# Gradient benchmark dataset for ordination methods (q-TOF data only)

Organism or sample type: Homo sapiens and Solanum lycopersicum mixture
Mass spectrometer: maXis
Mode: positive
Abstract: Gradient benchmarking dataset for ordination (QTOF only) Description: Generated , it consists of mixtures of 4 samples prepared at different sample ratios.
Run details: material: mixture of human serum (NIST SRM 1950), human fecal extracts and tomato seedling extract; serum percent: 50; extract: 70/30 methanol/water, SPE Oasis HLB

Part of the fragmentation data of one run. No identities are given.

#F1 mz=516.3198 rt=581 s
strong (>30%): 134.0595 160.0395 178.0502 238.0734
medium (5-30%): 104.0448 132.0449 135.0636 161.0442 179.0537 196.0611 239.0750
weak (<5%): 109.0992 144.0555 374.2757

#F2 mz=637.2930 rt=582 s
strong (>30%): 337.0253 393.0899 525.1834 581.2471 582.2515
medium (5-30%): 147.1167 239.0485 338.0284 394.0935 469.1214 526.1851 583.2526
weak (<5%): 295.1096 470.1246

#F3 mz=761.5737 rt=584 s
strong (>30%): 184.0737 381.2996 403.2834
medium (5-30%): 185.0747 382.3039 404.2880
weak (<5%): 125.0010 186.0808 335.2638 405.2844 445.2910 446.2988 758.5710 759.5818

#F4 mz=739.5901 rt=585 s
strong (>30%): 381.2996
medium (5-30%): 165.0917 179.0476 306.2789 308.0983 337.2748 382.3035
weak (<5%): 130.0517 162.0218 184.0771 307.2895 381.2231 403.2824 427.2802

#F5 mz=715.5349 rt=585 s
strong (>30%): 335.2572 403.2847
medium (5-30%): 336.2615 404.2841
weak (<5%): 177.0535 181.0859 209.0807 237.1059 293.1683 295.1176 337.2567 339.2901 403.2290 405.3055

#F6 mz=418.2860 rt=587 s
strong (>30%): 136.0384 152.0353
medium (5-30%): 108.0424 110.0578 121.1027 137.0419 154.0504 180.0281 204.0651 222.0789 232.0966 236.0980 246.1125 400.2930

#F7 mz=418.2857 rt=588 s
strong (>30%): 136.0387 152.0339
medium (5-30%): 108.0444 110.0596 137.0421 154.0499 180.0304 218.0824 222.0778 232.0972 236.0919 246.1136 250.1093 400.2845

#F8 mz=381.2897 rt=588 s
strong (>30%): 95.0483 113.0589
medium (5-30%): 93.0720 96.0516 105.0710 109.0996 114.0644 131.0867 133.1007 175.1498 185.0073 193.0861 303.2639 321.2744

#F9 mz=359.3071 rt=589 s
strong (>30%): 95.0849 109.1000 123.1165
medium (5-30%): 79.0563 81.0662 93.0695 96.0898 97.1001 107.0867 110.1039 111.1129 124.1227 151.1529 281.2819

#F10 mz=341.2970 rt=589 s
strong (>30%): 95.0846 109.0992
medium (5-30%): 79.0502 81.0703 83.0762 93.0715 96.0870 97.1000 107.0842 111.1181 123.1153 138.1363
weak (<5%): 91.0513 110.0992

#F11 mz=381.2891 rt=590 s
strong (>30%): 95.0488 113.0585
medium (5-30%): 95.0860 107.0486 107.0881 109.0673 114.0621 121.0993 135.1150 145.1003 158.0189 207.1710 303.2683 321.2774

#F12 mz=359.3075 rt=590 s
strong (>30%): 95.0843 109.0998
medium (5-30%): 79.0510 81.0680 93.0684 97.0975 110.1037 111.1159 123.1167 137.1304 151.1468 281.2865
weak (<5%): 96.0909 165.1681

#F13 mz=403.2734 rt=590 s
strong (>30%): 113.0592 115.9656 125.0197
medium (5-30%): 106.0691 107.0531 109.0951 117.9566 118.9610 120.0826 148.9514 149.9868 247.9345 321.2744

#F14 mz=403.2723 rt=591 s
strong (>30%): 113.0588 125.0209
medium (5-30%): 93.0664 95.0481 95.0851 117.9602 137.0592 140.1373 151.9783 177.0953 181.1248 225.1919 269.9397 321.2796

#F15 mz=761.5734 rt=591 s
strong (>30%): 403.2835
medium (5-30%): 184.0737 381.2989 404.2874
weak (<5%): 125.0206 382.3024 405.2892

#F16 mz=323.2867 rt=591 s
strong (>30%): 113.0584
medium (5-30%): 81.0656 91.0538 95.0485 95.0843 109.0636 109.0980 114.0619 119.0864 135.1164 147.1171 159.1156 167.1135 181.1258

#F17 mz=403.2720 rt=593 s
strong (>30%): 137.0589
medium (5-30%): 109.0637 138.0620 151.0751 163.0749 177.0909 178.0965 191.1071
weak (<5%): 113.0580 125.0203 149.0955 162.0680 164.0803 192.1087

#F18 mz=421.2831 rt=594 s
strong (>30%): 136.0487 137.0591 138.0657 177.0916 400.3366 401.3402
medium (5-30%): 139.0708 150.0644 152.0363 163.0730 178.0947 191.1068 331.2147 402.3427

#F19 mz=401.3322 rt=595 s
strong (>30%): 137.0591 177.0907
medium (5-30%): 138.0625 163.0756 191.1073
weak (<5%): 109.0639 111.1162 121.0639 135.0801 149.0956 151.0747 164.0773 178.0941 192.1102

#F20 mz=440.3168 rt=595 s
strong (>30%): 158.0344 305.2824
medium (5-30%): 135.1180 137.0600 159.0364 160.0476 161.1313 175.0033 199.0730 306.2863 422.3132
weak (<5%): 213.0885 333.1748 425.3031

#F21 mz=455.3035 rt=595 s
strong (>30%): 173.0215
medium (5-30%): 174.0235
weak (<5%): 121.0623 123.1131 165.0904 175.0377 191.0305 193.0895 214.0511 267.1273 305.2810 349.2070 437.3025 453.3248

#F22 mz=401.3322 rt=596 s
strong (>30%): 137.0590 177.0907
medium (5-30%): 109.0641 138.0627 163.0752 191.1062
weak (<5%): 121.0621 135.0807 149.0594 149.0943 151.0743 164.0806 178.0950 205.1231

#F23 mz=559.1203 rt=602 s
strong (>30%): 223.0660 227.0388 285.0093 288.0103 299.0633 301.0638 355.0677 356.0741 357.0672
medium (5-30%): 224.0678 225.0460 243.0406 303.0754 373.1045

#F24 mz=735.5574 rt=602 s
strong (>30%): 184.0722 379.2820
medium (5-30%): 185.0740 206.1225 337.2768 347.1883 380.2849 381.2991 401.2647 421.2878
weak (<5%): 218.0591 335.2610 377.2675 435.2474

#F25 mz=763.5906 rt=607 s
strong (>30%): 379.2836 407.3145
medium (5-30%): 184.0735 250.1788 380.2861 408.3173
weak (<5%): 185.0761 221.1728 236.1608 266.1759 381.2925 403.2877 404.2856 409.3176

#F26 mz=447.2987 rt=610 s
strong (>30%): 149.0950
medium (5-30%): 93.0690 95.0846 105.0683 121.0998 136.0394 149.1350 150.0983 152.0317 165.0863 189.1267 379.2812 387.2873 445.2799

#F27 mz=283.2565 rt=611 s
strong (>30%): 93.0686 95.0821 107.0837 109.1003 121.0989 135.1165 149.1314
medium (5-30%): 83.0841 91.0542 97.0640 97.1008 111.0785 125.0961 191.1804

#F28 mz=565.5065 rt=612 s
strong (>30%): 135.1159 247.2424 265.2532
medium (5-30%): 109.0992 121.1000 139.1115 149.1322 163.1478 167.1434 177.1646 191.1790 248.2448 266.2557 529.5023

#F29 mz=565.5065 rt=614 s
strong (>30%): 121.0995 135.1161 149.1318 247.2423 265.2527
medium (5-30%): 95.0836 97.0992 109.0999 139.1103 153.1264 163.1474 177.1629 191.1788 266.2556

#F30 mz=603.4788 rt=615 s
strong (>30%): 339.2211
medium (5-30%): 184.0717 321.2102 322.2388 340.2235 357.2346
weak (<5%): 159.1156 322.2106 325.1945 339.1441 341.2231 362.2381 444.3417 601.4778

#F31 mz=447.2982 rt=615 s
strong (>30%): 387.2881
medium (5-30%): 149.0986 165.0936 167.0681 189.1259 205.1236 388.2909
weak (<5%): 93.0676 95.0822 177.1256 207.1009 231.1359 353.1988

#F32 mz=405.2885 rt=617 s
strong (>30%): 121.0967 136.0328 321.2099 339.2206
medium (5-30%): 91.0481 109.0977 110.0579 147.1173 149.1346 154.0513 165.1241 291.1158 360.3275 362.1665

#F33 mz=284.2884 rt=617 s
strong (>30%): 88.0730 91.0528 93.0676 94.0719 95.0841 97.0642 97.1000 102.0914 107.0837 109.0991 111.0812 121.0995 135.1166 149.1294

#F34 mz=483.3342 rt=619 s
strong (>30%): 142.9767 173.0058 209.0793 235.1319 237.1084 325.9330 481.2526 481.3206 481.3590
medium (5-30%): 97.1002 191.9731 194.0443 194.9956 481.2856

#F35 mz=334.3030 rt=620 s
strong (>30%): 93.0696 95.0854 98.0577 109.0975 110.0584 112.0712 135.1160 154.1246 168.1351 189.0083
medium (5-30%): 96.0807 105.0687 111.0764 210.1908

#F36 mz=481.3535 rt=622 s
strong (>30%): 91.0422 119.0495 141.0920 167.0034 178.9837 181.0844 197.0519 209.0812 213.8787 223.0072 254.9240 295.1539 302.9001 479.3464

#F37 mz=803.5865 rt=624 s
strong (>30%): 405.2975 421.2931
medium (5-30%): 406.3020 422.2966
weak (<5%): 125.0205 184.0728 285.2416 313.2781 361.2679 362.2743 407.3112 419.2781 423.3010 521.1927

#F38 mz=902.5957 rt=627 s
strong (>30%): 492.3128
medium (5-30%): 236.0926 339.2675 357.2760 493.3153
weak (<5%): 201.1621 321.2550 337.2573 340.2744 405.2989 406.3008 494.3216 508.3088 864.5806

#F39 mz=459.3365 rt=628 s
strong (>30%): 165.0903
medium (5-30%): 137.0963 149.0956 164.0832 166.0929 177.0894 191.1050 203.1101 205.1217 231.1380 413.3368
weak (<5%): 163.1110 219.1378 414.3522

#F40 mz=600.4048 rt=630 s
strong (>30%): 165.0904 221.1538
medium (5-30%): 181.1208 197.1317 203.1414 222.1564 287.1998 299.1984 313.2177 325.2158 339.2275 340.2385 352.2358 440.2903

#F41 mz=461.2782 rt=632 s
strong (>30%): 165.0914
medium (5-30%): 107.0854 135.1167 164.0818 166.0931 175.1098 177.0870 191.1020 201.1277 205.1202 231.1427 401.2707
weak (<5%): 137.0952 163.1150

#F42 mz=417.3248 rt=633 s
strong (>30%): 151.0746 191.1048
medium (5-30%): 151.0455 152.0786 159.1196 161.1324 177.0896 192.1076 205.1235 255.2121 273.2215
weak (<5%): 165.0871 256.2125 274.2247

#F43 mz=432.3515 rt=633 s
strong (>30%): 151.0749 191.1072 414.3501
medium (5-30%): 150.0660 152.0788 192.1068 415.3536
weak (<5%): 153.0821 163.0776 165.0886 177.0919 178.0988 203.1104 265.2547

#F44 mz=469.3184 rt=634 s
strong (>30%): 187.0355 188.0685
medium (5-30%): 98.9846 146.0568 159.0952 188.0405
weak (<5%): 109.0994 132.0784 161.0959 186.9941 205.0415 209.0880 217.1246

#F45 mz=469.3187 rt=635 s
strong (>30%): 187.0364
medium (5-30%): 109.1021 146.0573 188.0410 188.0688 209.0724
weak (<5%): 134.0924 194.0598 273.1447 302.2216 467.2106

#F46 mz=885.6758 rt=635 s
strong (>30%): 454.3421 455.3434
weak (<5%): 273.1040 305.2823 453.3346 455.2657 456.3252 456.3531 602.3851 604.3985

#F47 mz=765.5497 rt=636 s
strong (>30%): 355.2635 357.2777
medium (5-30%): 184.0731 245.1525 309.2575 337.2513 339.2649 356.2663 358.2822 373.2732 729.5464 730.5488
weak (<5%): 215.1774 310.2617

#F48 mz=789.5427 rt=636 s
strong (>30%): 184.0738 787.5498
medium (5-30%): 185.0777 395.2510 397.2686 407.3099 415.2968
weak (<5%): 165.0913 196.0659 211.0910 405.1719 408.2953 415.2816 771.5540

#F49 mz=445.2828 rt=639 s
strong (>30%): 121.0632 147.1100 165.0910 385.2722 386.2782
medium (5-30%): 95.0801 105.0670 123.0787 133.0958 149.0239 193.1571 199.1036 303.2684 411.3599

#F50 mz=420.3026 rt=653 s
strong (>30%): 136.0381 420.3087
medium (5-30%): 108.0424 137.0412 154.0498 376.3227 402.2993
weak (<5%): 109.0486 110.0581 138.0528 234.1171 248.1286 267.2677 276.1548

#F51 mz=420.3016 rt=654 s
strong (>30%): 136.0378
medium (5-30%): 108.0432 110.0590 137.0406 154.0477 402.3005
weak (<5%): 109.0991 138.0542 164.0323 220.0958 234.1112 267.2697 376.3201 403.3023

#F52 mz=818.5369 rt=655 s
strong (>30%): 299.2574
medium (5-30%): 184.0671 262.2512 280.2599 299.2215 300.2578 360.2279 420.3106 421.3091 422.3267 423.3283 434.2703 640.4644 658.4717

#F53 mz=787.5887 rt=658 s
strong (>30%): 184.0727 405.2966
medium (5-30%): 185.0742 313.2744 406.3012
weak (<5%): 86.0990 125.0191 186.0762 407.3094 524.5026 525.5076 672.4644 784.5707 785.5222

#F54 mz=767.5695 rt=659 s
strong (>30%): 184.0714 357.2784
medium (5-30%): 149.1344 185.0740 195.0023 207.1432 215.1756 339.2722 358.2803 405.2894 765.5226
weak (<5%): 186.0762 229.1919 355.2668

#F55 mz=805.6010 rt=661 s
strong (>30%): 184.0745 301.1531 405.2953 423.3073
medium (5-30%): 148.0019 180.0997 280.2621 311.2475 406.2988 424.2961 462.1997 486.2557 487.2657 504.2762

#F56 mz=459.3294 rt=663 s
strong (>30%): 144.0802 224.0951 225.1005
medium (5-30%): 175.1440 223.0865 237.1016 238.1075 252.1236 291.0728 347.1512 361.2247 431.3347
weak (<5%): 133.0686 348.1447

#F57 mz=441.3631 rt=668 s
strong (>30%): 149.0964 149.1330 173.1306 175.1528 189.1586 191.1790 233.1958 235.1700 287.2384
medium (5-30%): 119.0842 135.1111 205.2002 217.1571 237.1168

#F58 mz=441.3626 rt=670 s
strong (>30%): 121.0993 133.1007 135.0772 135.1160 147.1158 149.0949 177.1647 189.1633 233.1907 235.1705 287.2350
medium (5-30%): 161.1317 175.1491 423.3608

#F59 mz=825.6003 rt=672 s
strong (>30%): 397.3091 398.3131
medium (5-30%): 161.1281 287.1943 357.2781
weak (<5%): 121.0667 184.0753 213.1564 251.1999 255.2085 380.2997 399.3209 415.3228 753.5820

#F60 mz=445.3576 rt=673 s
strong (>30%): 165.0899 428.3657
medium (5-30%): 137.0943 164.0818 166.0967 177.0917 191.1060 205.1204 429.3631
weak (<5%): 149.0954 163.1088 203.1063 219.1387 231.1322

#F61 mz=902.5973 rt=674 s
strong (>30%): 492.3107 493.3131
medium (5-30%): 339.2678 357.2785 494.3158
weak (<5%): 321.2581 340.2722 358.2801 510.3192 848.5820 849.5897 866.5910 884.6049 902.6053

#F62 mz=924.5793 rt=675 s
strong (>30%): 184.0713 468.3634 532.3044 533.3067 922.0100
medium (5-30%): 409.3308 417.1732 493.3112 502.3845 921.9360 923.0142

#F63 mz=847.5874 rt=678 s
strong (>30%): 123.1152 184.0780 237.1123 265.0690 323.1469 455.2909 467.2163

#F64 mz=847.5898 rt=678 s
strong (>30%): 184.0702 249.0866 293.9848 455.3126 845.6260

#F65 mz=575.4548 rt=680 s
strong (>30%): 95.0844 135.1147 147.1156 161.1306 249.2200 263.2360 277.2153 295.2284
medium (5-30%): 93.0694 107.0827 149.1298 165.1251 175.1464 259.2050

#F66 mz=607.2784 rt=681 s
strong (>30%): 547.2678 548.2793
medium (5-30%): 137.0550 223.0891 237.0732 277.2265 295.1579 295.2227 323.2386 460.2280 461.2171 505.2141 519.2330 575.2489

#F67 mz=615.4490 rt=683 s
strong (>30%): 615.4579
medium (5-30%): 335.2188 336.2203 337.2311 595.4293 613.4415
weak (<5%): 193.0860 317.2096 329.2368 332.1943 339.2501 596.4406 597.4407 598.4602

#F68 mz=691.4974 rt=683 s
strong (>30%): 353.2332 409.2560 410.2586 689.4913
medium (5-30%): 184.0668 197.0756 239.0859 340.2929 354.2386 355.2676 410.2221 411.2681 688.4138 688.4612

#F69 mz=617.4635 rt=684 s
strong (>30%): 335.2180 337.2373 477.9882 540.0087 558.0152 615.4570
medium (5-30%): 187.1526 287.9446 339.2498 391.9660 393.9712 413.9714 475.9910 615.3934

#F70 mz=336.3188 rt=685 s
strong (>30%): 336.3238
medium (5-30%): 98.0578 140.1062 154.1207 168.1394
weak (<5%): 95.0875 119.0820 126.0924 133.1004 210.1915 218.8666 224.1993 238.2123 280.2513

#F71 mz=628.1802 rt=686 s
strong (>30%): 223.0632 225.0429 285.0110 299.0606 355.0683 356.0692
medium (5-30%): 224.0625 281.0517 286.0108 300.0616 357.0678 359.0264 371.1010 429.0877

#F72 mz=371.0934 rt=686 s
strong (>30%): 266.9968 285.0078 299.0623
medium (5-30%): 250.9699 267.9988 268.9790 269.9736 281.0511 283.0307 286.0087 286.9958 300.0637 303.0171 355.0699

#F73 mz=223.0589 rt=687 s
strong (>30%): 190.9983 207.0321 209.0107
medium (5-30%): 137.9610 151.0278 155.9743 169.0363 187.9641 191.9992 196.9789 208.0288 210.0105 211.0247 214.9951

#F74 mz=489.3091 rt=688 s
strong (>30%): 429.2961 489.3165
medium (5-30%): 109.0973 121.0996 175.1406 287.2783 430.2949
weak (<5%): 81.0680 107.0833 149.1301 195.9070 205.0555 209.0776 487.3366

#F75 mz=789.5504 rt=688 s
strong (>30%): 184.0724 397.2705 415.2838
medium (5-30%): 185.0763 186.0794 193.0837 357.2767 358.2802 398.2708 416.2837 787.5350

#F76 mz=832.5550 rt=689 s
strong (>30%): 313.2723 672.4945
medium (5-30%): 262.2503 263.2559 280.2618 314.2756 360.2294 404.3148 422.3248 423.3284 434.2673 654.4884 673.5014
weak (<5%): 405.3154

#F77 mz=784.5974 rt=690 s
strong (>30%): 184.0725 357.2780
medium (5-30%): 185.0750 358.2816
weak (<5%): 124.9993 149.1321 161.1295 215.1749 221.1565 339.2707 340.2694 359.2835 713.5371 784.6063

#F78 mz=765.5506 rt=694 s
strong (>30%): 184.0715 357.2787
medium (5-30%): 194.9996 195.1372 201.1637 243.2043 247.1695 275.1969 321.2590 339.2641 355.2647 356.2659 358.2831
weak (<5%): 163.1497

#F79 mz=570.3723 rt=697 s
strong (>30%): 182.0486 250.1101 502.3232
medium (5-30%): 183.0508 194.0495 196.0652 197.0671 251.1128 284.2946 503.3217 514.3207 515.3246 568.5639 570.3785

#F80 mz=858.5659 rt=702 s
strong (>30%): 262.2509 339.2889 340.2941 360.2276 698.5087
medium (5-30%): 280.2668 361.2333 404.3173 422.3271 423.3266 434.2637 680.4807 699.5226 858.5739

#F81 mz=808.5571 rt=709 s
strong (>30%): 184.0720 313.2701
medium (5-30%): 185.0748 238.2498 256.2665 314.2748 380.3148 381.3117 398.3285 410.2663 648.5010 649.4966 808.5593
weak (<5%): 630.4847

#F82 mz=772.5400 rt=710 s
strong (>30%): 313.2724 362.3055
medium (5-30%): 184.0717 314.2791 363.3078 380.3078
weak (<5%): 128.0668 142.0864 276.2255 381.3241 459.2840 460.2986 461.2916 659.5193

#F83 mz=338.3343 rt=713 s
strong (>30%): 93.0682 95.0847 97.0628 97.0994 100.0740 107.0836 109.0990 111.0794 114.0887 121.0995 128.1063 135.1151 149.1308 303.3006

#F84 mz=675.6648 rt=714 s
strong (>30%): 184.0722 338.3421
medium (5-30%): 114.0885 121.1005 128.1080 135.1168 149.1315 170.1502 185.0739 240.2300 303.3026 321.3131 322.3203 339.3445

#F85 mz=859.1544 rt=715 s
strong (>30%): 283.0186
medium (5-30%): 284.0108 339.2915 575.4905 576.5085 598.4885 857.5114
weak (<5%): 195.0671 413.2801 521.3081 575.5510 857.5593

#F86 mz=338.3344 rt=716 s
strong (>30%): 93.0678 95.0838 97.0636 97.0989 100.0741 107.0837 109.0996 111.0799 111.1145 114.0899 121.0996 135.1157 149.1320 163.1463

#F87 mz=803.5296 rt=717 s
strong (>30%): 413.2671
medium (5-30%): 146.9819 166.0499 184.0735 195.0929 197.1302 217.1177 301.1441 342.2619 360.3268 413.2269 414.2680 502.2538 622.4777

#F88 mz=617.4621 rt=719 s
strong (>30%): 335.2198 337.2333 339.2472 477.9960 540.0030
medium (5-30%): 195.0989 287.9393 336.2184 353.9615 393.9756 415.9730 455.9840 558.0162 615.4526

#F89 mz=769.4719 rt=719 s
strong (>30%): 184.0715 362.3063 491.2599 769.4829
medium (5-30%): 109.1025 185.1374 307.2138 313.2717 363.3075 492.2636 519.2986
weak (<5%): 185.0732

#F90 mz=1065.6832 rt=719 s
strong (>30%): 204.0862 264.2678 520.5059
medium (5-30%): 138.0556 186.0765 205.0860 264.2196 265.2716 282.2750 502.4999 503.5062 521.5049 522.5142 682.5705

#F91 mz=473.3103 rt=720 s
strong (>30%): 249.0654 305.1291 361.1930 362.1983
medium (5-30%): 171.0104 250.0764 251.0481 306.1336 307.1057 363.1780 417.2553 418.2484 457.2796
